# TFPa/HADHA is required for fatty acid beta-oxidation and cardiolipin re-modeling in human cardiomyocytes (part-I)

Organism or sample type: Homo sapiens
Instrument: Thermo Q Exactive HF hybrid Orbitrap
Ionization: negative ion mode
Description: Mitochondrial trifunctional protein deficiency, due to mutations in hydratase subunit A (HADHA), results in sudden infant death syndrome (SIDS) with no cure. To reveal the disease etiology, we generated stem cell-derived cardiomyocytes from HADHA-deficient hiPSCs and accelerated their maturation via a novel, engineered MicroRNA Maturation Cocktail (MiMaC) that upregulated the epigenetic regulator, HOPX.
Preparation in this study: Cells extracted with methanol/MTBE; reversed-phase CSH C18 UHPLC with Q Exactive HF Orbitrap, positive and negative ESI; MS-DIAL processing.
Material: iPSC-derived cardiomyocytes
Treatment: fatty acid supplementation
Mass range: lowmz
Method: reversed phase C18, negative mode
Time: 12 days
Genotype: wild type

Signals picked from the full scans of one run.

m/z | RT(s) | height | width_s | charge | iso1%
212.9267 | 725 | 2.6e5 | 10 | - | -
211.2268 | 725 | 2.6e5 | 2 | - | -
291.1451 | 725 | 1.2e5 | 4 | - | -
212.1307 | 726 | 7.7e5 | 31 | - | -
220.0197 | 726 | 2.1e5 | 31 | - | -
892.6834 | 726 | 1.3e5 | 6 | - | -
299.0061 | 726 | 1.2e5 | 3 | - | -
212.1279 | 726 | 4.9e5 | 7 | - | -
1073.8468 | 726 | 2.3e5 | 12 | - | -
913.9706 | 726 | 1.6e5 | 4 | 1 | 38
215.8966 | 726 | 1.3e5 | 6 | - | -
200.9969 | 726 | 1.3e5 | 5 | - | -
393.2848 | 727 | 9.9e5 | 53 | 1 | 24
1117.8965 | 727 | 2.4e5 | 9 | 1 | 43
933.7282 | 727 | 1.9e5 | 3 | - | -
1014.8295 | 727 | 1.5e5 | 4 | - | -
1002.8110 | 727 | 1.3e5 | 6 | - | -
289.1294 | 727 | 1.3e5 | 3 | - | -
459.3277 | 727 | 1.2e5 | 4 | - | -
1115.8942 | 727 | 4.6e5 | 12 | - | -
365.2674 | 727 | 2.7e5 | 17 | - | -
1056.8750 | 727 | 2.6e5 | 6 | 1 | 73
481.3312 | 727 | 1.7e5 | 7 | - | -
891.6803 | 727 | 1.7e5 | 4 | - | -
391.3188 | 727 | 1.7e5 | 8 | - | -
435.3416 | 728 | 1.5e5 | 4 | - | -
927.9866 | 728 | 1.4e5 | 4 | 1 | 91
212.0590 | 729 | 3.6e5 | 32 | - | -
1116.8969 | 730 | 4.0e5 | 12 | - | -
1055.8730 | 730 | 2.7e5 | 12 | - | -
389.2913 | 730 | 2.0e5 | 17 | - | -
339.2329 | 730 | 3.3e5 | 39 | - | -
185.9105 | 730 | 1.7e5 | 7 | - | -
331.1398 | 730 | 1.7e5 | 5 | - | -
236.0963 | 730 | 1.1e5 | 3 | - | -
211.2292 | 731 | 1.4e5 | 4 | - | -
313.1657 | 731 | 1.2e5 | 7 | - | -
971.0363 | 731 | 1.1e5 | 4 | - | -
212.9256 | 731 | 1.8e5 | 6 | - | -
956.0174 | 731 | 1.6e5 | 6 | - | -
196.9650 | 731 | 1.4e5 | 2 | - | -
134.0461 | 732 | 7.7e5 | 16 | - | -
970.0331 | 732 | 1.8e5 | 6 | - | -
215.8963 | 732 | 1.3e5 | 6 | - | -
211.0971 | 733 | 1.5e5 | 3 | - | -
121.9429 | 733 | 3.0e5 | 45 | - | -
449.2397 | 733 | 1.8e5 | 2 | - | -
377.1821 | 733 | 1.4e5 | 5 | - | -
329.1521 | 733 | 1.3e5 | 3 | - | -
957.0206 | 733 | 1.2e5 | 5 | - | -
289.1294 | 734 | 1.5e5 | 3 | - | -
301.2174 | 734 | 1.3e5 | 3 | - | -
125.0420 | 734 | 1.3e5 | 3 | - | -
998.0643 | 734 | 1.5e5 | 3 | 1 | 92
421.2080 | 734 | 1.4e5 | 5 | - | -
212.0999 | 734 | 1.4e5 | 10 | - | -
329.1612 | 734 | 1.3e5 | 6 | - | -
136.8906 | 735 | 2.0e5 | 4 | - | -
1012.0809 | 735 | 1.9e5 | 6 | - | -
459.3272 | 735 | 1.2e5 | 9 | - | -
212.0525 | 735 | 1.4e5 | 9 | - | -
212.0973 | 736 | 1.4e5 | 12 | - | -
134.0461 | 737 | 8.0e5 | 6 | - | -
243.1237 | 737 | 2.4e5 | 23 | - | -
212.9260 | 737 | 1.8e5 | 4 | - | -
211.2282 | 737 | 1.7e5 | 4 | - | -
1041.1162 | 737 | 1.5e5 | 3 | - | -
453.2343 | 737 | 1.4e5 | 7 | - | -
217.1076 | 737 | 1.4e5 | 5 | - | -
1013.0841 | 737 | 1.2e5 | 6 | - | -
130.9910 | 737 | 2.3e5 | 26 | - | -
435.2236 | 737 | 1.5e5 | 9 | - | -
213.1855 | 737 | 1.3e5 | 7 | - | -
461.2397 | 737 | 1.2e5 | 5 | - | -
615.5404 | 737 | 1.2e5 | 3 | - | -
135.0348 | 738 | 1.7e5 | 22 | - | -
199.1699 | 738 | 2.7e5 | 30 | - | -
151.0390 | 738 | 3.1e5 | 35 | - | -
379.1976 | 738 | 2.4e5 | 33 | - | -
431.2287 | 738 | 1.6e5 | 6 | - | -
291.1450 | 738 | 1.5e5 | 7 | - | -
1055.1308 | 738 | 1.3e5 | 4 | 1 | 33
271.2280 | 738 | 1.3e5 | 13 | - | -
242.2205 | 738 | 1.2e5 | 11 | - | -
113.0596 | 739 | 3.6e5 | 34 | - | -
417.3223 | 739 | 3.2e5 | 43 | - | -
297.2436 | 739 | 3.1e5 | 40 | - | -
294.1794 | 739 | 2.9e5 | 23 | - | -
311.2957 | 739 | 2.8e5 | 18 | - | -
435.3418 | 739 | 2.2e5 | 5 | - | -
143.0702 | 739 | 2.1e5 | 6 | - | -
403.1974 | 739 | 1.7e5 | 6 | - | -
189.8606 | 739 | 1.5e5 | 5 | - | -
228.2049 | 739 | 1.5e5 | 6 | - | -
299.1500 | 739 | 1.5e5 | 9 | - | -
213.1492 | 739 | 1.5e5 | 10 | - | -
1040.1093 | 739 | 1.4e5 | 2 | - | -
327.1811 | 739 | 1.3e5 | 3 | - | -
367.3583 | 739 | 1.3e5 | 9 | - | -
244.9530 | 739 | 1.3e5 | 4 | - | -
1054.1269 | 739 | 1.2e5 | 5 | - | -
357.1919 | 739 | 1.2e5 | 2 | - | -
465.2343 | 739 | 1.1e5 | 11 | - | -
407.1920 | 739 | 2.0e5 | 10 | - | -
329.1759 | 739 | 1.8e5 | 19 | - | -
1097.1774 | 739 | 1.4e5 | 3 | - | -
247.1187 | 739 | 1.3e5 | 3 | - | -
196.9650 | 739 | 1.2e5 | 6 | - | -
201.0764 | 740 | 1.6e5 | 5 | - | -
229.1079 | 740 | 1.4e5 | 5 | - | -
212.0495 | 740 | 1.2e5 | 10 | - | -
119.9458 | 740 | 8.7e5 | 42 | - | -
263.9499 | 740 | 7.8e5 | 31 | - | -
223.9844 | 740 | 5.0e5 | 16 | - | -
1061.9418 | 740 | 3.0e5 | 2 | - | -
215.0918 | 740 | 2.7e5 | 24 | - | -
113.9970 | 740 | 2.6e5 | 2 | - | -
143.0703 | 740 | 2.3e5 | 17 | - | -
303.1451 | 740 | 2.2e5 | 19 | - | -
1083.1611 | 740 | 1.3e5 | 3 | - | -
271.1190 | 740 | 1.3e5 | 3 | - | -
157.9697 | 740 | 1.2e5 | 6 | - | -
290.9689 | 741 | 5.3e5 | 29 | - | -
155.0704 | 741 | 5.0e5 | 38 | - | -
391.1977 | 741 | 2.1e5 | 19 | - | -
245.1030 | 741 | 2.0e5 | 28 | - | -
301.1657 | 741 | 1.6e5 | 8 | - | -
395.1923 | 741 | 1.4e5 | 13 | - | -
173.0447 | 741 | 1.2e5 | 13 | - | -
335.0514 | 741 | 1.2e5 | 8 | - | -
212.1288 | 741 | 6.0e5 | 7 | - | -
333.1556 | 741 | 3.7e5 | 35 | - | -
137.0597 | 741 | 1.7e5 | 4 | - | -
375.2026 | 741 | 1.4e5 | 13 | - | -
387.2028 | 741 | 1.4e5 | 2 | - | -
417.2131 | 741 | 1.4e5 | 12 | - | -
169.0861 | 741 | 1.4e5 | 3 | - | -
1124.2043 | 741 | 1.2e5 | 4 | 1 | 84
335.1714 | 741 | 1.2e5 | 3 | - | -
347.1712 | 742 | 2.1e5 | 15 | - | -
419.2290 | 742 | 1.5e5 | 5 | - | -
257.1394 | 742 | 1.4e5 | 13 | - | -
211.2303 | 742 | 1.2e5 | 3 | - | -
339.2001 | 744 | 4.9e5 | 33 | 1 | 23
317.1606 | 744 | 3.2e5 | 36 | - | -
146.9859 | 744 | 2.5e5 | 22 | - | -
282.2521 | 744 | 2.2e5 | 12 | - | -
185.0812 | 744 | 2.1e5 | 26 | - | -
361.1871 | 744 | 1.9e5 | 7 | - | -
331.1764 | 744 | 1.7e5 | 4 | - | -
359.1714 | 744 | 1.6e5 | 11 | - | -
437.2391 | 744 | 1.5e5 | 4 | - | -
159.0110 | 744 | 1.5e5 | 7 | - | -
331.1398 | 744 | 1.5e5 | 7 | - | -
172.1416 | 744 | 1.4e5 | 3 | - | -
270.2521 | 744 | 1.2e5 | 3 | - | -
299.2592 | 744 | 1.2e5 | 4 | - | -
1138.2206 | 744 | 1.2e5 | 4 | - | -
227.2014 | 745 | 8.1e5 | 39 | - | -
239.0956 | 745 | 7.5e5 | 35 | - | -
241.1079 | 745 | 3.3e5 | 34 | - | -
269.2124 | 745 | 2.8e5 | 13 | - | -
285.2709 | 745 | 2.2e5 | 6 | - | -
297.1529 | 745 | 2.0e5 | 3 | - | -
265.1480 | 745 | 1.8e5 | 4 | - | -
405.2131 | 745 | 1.7e5 | 18 | - | -
274.1815 | 745 | 1.7e5 | 8 | - | -
363.2027 | 745 | 1.7e5 | 2 | - | -
158.9822 | 745 | 1.6e5 | 17 | - | -
315.1451 | 745 | 1.6e5 | 19 | - | -
395.1924 | 745 | 1.5e5 | 4 | - | -
157.0860 | 745 | 1.5e5 | 12 | - | -
301.2173 | 745 | 1.5e5 | 4 | - | -
481.3311 | 745 | 1.3e5 | 5 | - | -
199.1334 | 745 | 1.3e5 | 4 | - | -
225.0798 | 745 | 1.2e5 | 7 | - | -
301.1295 | 745 | 1.2e5 | 7 | - | -
169.0862 | 745 | 1.2e5 | 2 | - | -
127.0387 | 745 | 1.2e5 | 6 | - | -
258.2518 | 745 | 3.7e5 | 31 | - | -
171.1018 | 745 | 3.3e5 | 38 | - | -
123.0109 | 745 | 2.0e5 | 24 | - | -
435.2237 | 745 | 1.7e5 | 3 | - | -
213.9633 | 745 | 1.6e5 | 10 | - | -
277.1293 | 745 | 1.2e5 | 2 | - | -
185.1175 | 745 | 1.2e5 | 12 | - | -
158.9853 | 746 | 2.7e5 | 27 | - | -
129.0546 | 746 | 2.5e5 | 30 | - | -
187.0968 | 746 | 2.3e5 | 4 | - | -
419.2290 | 746 | 1.9e5 | 4 | - | -
373.1869 | 746 | 1.9e5 | 9 | - | -
115.0388 | 746 | 1.9e5 | 12 | - | -
195.1020 | 746 | 1.2e5 | 4 | - | -
236.0960 | 746 | 1.2e5 | 4 | - | -
307.1401 | 746 | 1.5e5 | 6 | - | -
319.1399 | 746 | 1.5e5 | 17 | - | -
305.1606 | 747 | 2.6e5 | 31 | - | -
212.9273 | 747 | 1.7e5 | 3 | - | -
275.1501 | 747 | 1.3e5 | 4 | - | -
287.1502 | 747 | 1.2e5 | 4 | - | -
255.0873 | 747 | 1.2e5 | 6 | - | -
211.2267 | 748 | 1.4e5 | 3 | - | -
257.9473 | 749 | 3.0e5 | 26 | - | -
299.1500 | 749 | 1.7e5 | 10 | - | -
208.3529 | 749 | 1.4e5 | 7 | - | -
345.1557 | 750 | 1.8e5 | 22 | - | -
403.1975 | 750 | 1.6e5 | 2 | - | -
212.0189 | 751 | 6.6e5 | 11 | - | -
137.0597 | 751 | 1.3e5 | 12 | - | -
134.0461 | 751 | 8.9e5 | 9 | - | -
171.1382 | 751 | 6.9e5 | 39 | - | -
150.0009 | 751 | 5.2e5 | 36 | - | -
409.2912 | 751 | 3.1e5 | 14 | - | -
473.2827 | 751 | 2.9e5 | 37 | - | -
287.1144 | 751 | 2.0e5 | 21 | - | -
411.2883 | 751 | 1.3e5 | 4 | - | -
259.1188 | 752 | 3.1e5 | 25 | - | -
217.0282 | 752 | 2.0e5 | 16 | - | -
352.2131 | 752 | 1.9e5 | 6 | - | -
477.2710 | 752 | 1.2e5 | 9 | - | -
265.9471 | 752 | 3.0e5 | 24 | - | -
227.0922 | 752 | 2.5e5 | 29 | - | -
100.9284 | 752 | 2.3e5 | 7 | - | -
379.2686 | 752 | 1.9e5 | 3 | - | -
269.1395 | 752 | 1.5e5 | 5 | - | -
381.3739 | 752 | 1.4e5 | 5 | - | -
363.1664 | 752 | 1.2e5 | 1 | - | -
227.1284 | 752 | 1.2e5 | 4 | - | -
307.1399 | 752 | 1.2e5 | 2 | - | -
286.1117 | 752 | 9.7e5 | 32 | - | -
325.1843 | 752 | 9.6e5 | 45 | 1 | 25
311.1688 | 752 | 8.3e5 | 42 | - | -
136.8905 | 752 | 5.8e5 | 5 | - | -
185.9106 | 752 | 5.4e5 | 11 | - | -
269.2487 | 752 | 5.4e5 | 37 | - | -
241.2170 | 752 | 4.8e5 | 43 | - | -
273.1346 | 752 | 2.9e5 | 32 | - | -
197.0480 | 752 | 2.8e5 | 37 | - | -
279.2329 | 752 | 2.5e5 | 5 | - | -
153.8676 | 752 | 2.5e5 | 2 | - | -
321.1555 | 752 | 2.5e5 | 22 | - | -
297.2799 | 752 | 2.1e5 | 6 | - | -
481.3309 | 752 | 2.1e5 | 5 | - | -
159.0130 | 752 | 2.1e5 | 5 | - | -
100.9516 | 752 | 1.8e5 | 8 | - | -
199.0971 | 752 | 1.6e5 | 5 | - | -
389.1817 | 752 | 1.5e5 | 5 | - | -
339.3266 | 752 | 1.5e5 | 4 | - | -
453.2343 | 752 | 1.5e5 | 6 | - | -
394.2880 | 752 | 1.5e5 | 6 | - | -
238.9320 | 752 | 1.4e5 | 5 | - | -
241.9583 | 752 | 1.3e5 | 3 | - | -
299.2017 | 752 | 1.3e5 | 3 | - | -
131.0703 | 752 | 1.2e5 | 1 | - | -
132.8990 | 752 | 1.2e5 | 3 | - | -
257.1030 | 752 | 1.2e5 | 21 | - | -
150.8885 | 752 | 1.2e5 | 2 | - | -
212.0557 | 753 | 2.0e5 | 9 | - | -
143.1067 | 753 | 1.7e5 | 5 | - | -
186.1129 | 753 | 1.2e5 | 8 | - | -
158.9807 | 753 | 3.4e5 | 10 | - | -
201.0249 | 753 | 1.7e5 | 2 | - | -
311.1353 | 753 | 1.2e5 | 15 | - | -
253.2172 | 754 | 1.5e5 | 9 | - | -
290.0356 | 754 | 1.4e5 | 4 | - | -
212.0209 | 754 | 4.1e5 | 4 | - | -
113.9250 | 754 | 2.0e5 | 10 | - | -
201.8585 | 755 | 4.4e5 | 10 | - | -
161.9126 | 755 | 3.7e5 | 13 | - | -
102.9366 | 755 | 3.1e5 | 6 | - | -
388.9570 | 755 | 2.0e5 | 5 | - | -
367.3583 | 755 | 1.2e5 | 8 | - | -
150.0009 | 755 | 4.8e5 | 7 | - | -
212.1286 | 756 | 5.5e5 | 5 | - | -
159.0103 | 756 | 3.7e5 | 9 | - | -
100.9505 | 756 | 3.2e5 | 10 | - | -
158.9683 | 756 | 2.3e5 | 10 | - | -
174.9696 | 756 | 1.7e5 | 9 | - | -
118.9230 | 756 | 1.4e5 | 5 | - | -
211.2289 | 756 | 1.4e5 | 4 | - | -
225.1129 | 756 | 1.3e5 | 5 | - | -
134.0461 | 756 | 7.6e5 | 4 | - | -
117.9179 | 756 | 3.0e5 | 15 | - | -
100.9284 | 756 | 2.5e5 | 6 | - | -
202.0296 | 756 | 2.1e5 | 9 | - | -
198.8637 | 756 | 1.8e5 | 9 | - | -
185.9618 | 756 | 1.3e5 | 3 | - | -
140.9638 | 757 | 1.5e5 | 7 | - | -
244.0042 | 757 | 1.2e5 | 7 | - | -
201.9570 | 757 | 2.9e5 | 10 | - | -
115.0753 | 757 | 2.2e5 | 34 | - | -
387.9561 | 757 | 5.6e5 | 10 | - | -
201.9933 | 757 | 1.8e5 | 8 | - | -
245.9837 | 757 | 1.7e5 | 10 | - | -
449.2398 | 757 | 1.5e5 | 4 | - | -
435.2233 | 757 | 1.3e5 | 1 | - | -
260.8992 | 757 | 1.3e5 | 3 | - | -
155.8647 | 757 | 1.1e5 | 8 | - | -
259.9007 | 758 | 3.9e5 | 9 | - | -
286.0363 | 758 | 3.6e5 | 23 | - | -
285.9999 | 758 | 2.9e5 | 11 | - | -
244.9529 | 758 | 2.6e5 | 9 | - | -
256.9063 | 758 | 2.1e5 | 9 | - | -
231.0871 | 758 | 1.4e5 | 3 | - | -
274.0152 | 758 | 2.0e5 | 8 | - | -
160.8882 | 759 | 1.3e5 | 5 | - | -
128.0342 | 759 | 2.5e5 | 6 | - | -
228.9807 | 759 | 1.9e5 | 9 | - | -
135.8936 | 759 | 1.8e5 | 3 | - | -
338.9458 | 759 | 1.3e5 | 5 | - | -
216.9336 | 760 | 9.6e5 | 7 | - | -
340.9402 | 760 | 8.8e5 | 7 | - | -
158.9667 | 760 | 3.6e5 | 13 | - | -
132.0192 | 760 | 3.5e5 | 7 | - | -
174.9332 | 760 | 3.2e5 | 10 | - | -
132.9223 | 760 | 1.5e5 | 6 | - | -
199.8504 | 760 | 1.4e5 | 2 | - | -
329.1911 | 760 | 1.3e5 | 4 | - | -
218.9308 | 760 | 2.6e5 | 9 | - | -
112.9844 | 761 | 6.4e5 | 5 | - | -
159.0653 | 761 | 3.1e5 | 36 | - | -
158.8913 | 761 | 3.0e5 | 5 | - | -
145.0495 | 761 | 2.8e5 | 6 | - | -
121.0283 | 761 | 2.7e5 | 45 | - | -
220.0198 | 761 | 2.3e5 | 2 | - | -
142.9431 | 761 | 2.2e5 | 9 | - | -
159.9382 | 761 | 2.1e5 | 6 | - | -
211.2301 | 761 | 1.5e5 | 3 | - | -
138.0185 | 761 | 1.4e5 | 3 | - | -
173.0811 | 761 | 1.4e5 | 8 | - | -
212.9254 | 761 | 1.3e5 | 2 | - | -
116.0341 | 761 | 1.3e5 | 3 | - | -
175.0604 | 761 | 1.3e5 | 3 | - | -
137.0345 | 761 | 1.2e5 | 3 | - | -
273.9788 | 761 | 7.6e5 | 11 | 1 | 9
212.0171 | 761 | 6.8e5 | 8 | - | -
269.0883 | 761 | 5.1e5 | 8 | - | -
272.0962 | 761 | 4.3e5 | 6 | - | -
132.9663 | 761 | 3.7e5 | 4 | - | -
341.9409 | 761 | 3.0e5 | 4 | - | -
596.0485 | 761 | 1.6e5 | 1 | - | -
255.0725 | 761 | 1.4e5 | 2 | - | -
301.9118 | 761 | 1.3e5 | 4 | - | -
130.9506 | 761 | 1.3e5 | 4 | - | -
165.0184 | 761 | 1.2e5 | 4 | - | -
341.1091 | 761 | 1.2e5 | 3 | - | -
344.1354 | 761 | 4.6e5 | 6 | 1 | 23
166.0321 | 761 | 4.4e5 | 5 | 1 | 11
256.9736 | 761 | 4.3e5 | 2 | - | -
159.9851 | 761 | 3.1e5 | 2 | - | -
254.9578 | 761 | 2.3e5 | 1 | - | -
302.0885 | 761 | 2.0e5 | 6 | - | -
155.0007 | 761 | 1.6e5 | 4 | - | -
256.0830 | 761 | 1.5e5 | 2 | - | -
111.0188 | 761 | 1.5e5 | 7 | - | -
157.0109 | 762 | 7.0e5 | 2 | - | -
226.9626 | 762 | 6.7e5 | 3 | - | -
142.9950 | 762 | 6.6e5 | 2 | - | -
240.9784 | 762 | 5.4e5 | 10 | - | -
102.9556 | 762 | 3.2e5 | 2 | - | -
212.0585 | 762 | 3.1e5 | 6 | - | -
154.9952 | 762 | 3.1e5 | 2 | - | -
180.9722 | 762 | 2.9e5 | 1 | - | -
334.9506 | 762 | 2.7e5 | 1 | - | -
170.0062 | 762 | 2.3e5 | 2 | - | -
376.9535 | 762 | 2.0e5 | 1 | - | -
390.9695 | 762 | 1.6e5 | 3 | - | -
308.9661 | 762 | 1.4e5 | 3 | - | -
104.9526 | 762 | 1.3e5 | 2 | - | -
144.9223 | 762 | 1.2e5 | 2 | - | -
494.9700 | 762 | 9.3e5 | 1 | - | -
387.0263 | 762 | 8.0e5 | 2 | - | -
523.0013 | 762 | 7.0e5 | 2 | - | -
202.9868 | 762 | 6.3e5 | 3 | - | -
129.9746 | 762 | 4.4e5 | 3 | - | -
299.0063 | 762 | 4.1e5 | 2 | - | -
284.9907 | 762 | 3.9e5 | 2 | - | -
398.9879 | 762 | 3.6e5 | 2 | - | -
480.9903 | 762 | 2.8e5 | 1 | - | -
125.0420 | 762 | 2.6e5 | 2 | - | -
316.9846 | 762 | 2.5e5 | 2 | - | -
427.0188 | 762 | 2.5e5 | 2 | - | -
188.9710 | 762 | 2.3e5 | 2 | - | -
174.9538 | 762 | 2.1e5 | 3 | - | -
123.9008 | 762 | 2.1e5 | 2 | - | -
441.0345 | 762 | 2.0e5 | 1 | - | -
348.9661 | 762 | 2.0e5 | 2 | - | -
302.9627 | 762 | 1.9e5 | 2 | - | -
469.0293 | 762 | 1.7e5 | 2 | - | -
187.0091 | 762 | 1.7e5 | 2 | - | -
316.9779 | 762 | 1.6e5 | 2 | - | -
495.0062 | 762 | 1.4e5 | 1 | - | -
156.9898 | 763 | 4.8e5 | 3 | - | -
201.0249 | 763 | 3.8e5 | 2 | - | -
331.0001 | 763 | 3.4e5 | 3 | - | -
220.9598 | 763 | 3.3e5 | 3 | - | -
413.0031 | 763 | 2.0e5 | 3 | - | -
248.9968 | 763 | 1.7e5 | 2 | - | -
356.9144 | 763 | 1.4e5 | 3 | - | -
166.9929 | 763 | 1.4e5 | 2 | - | -
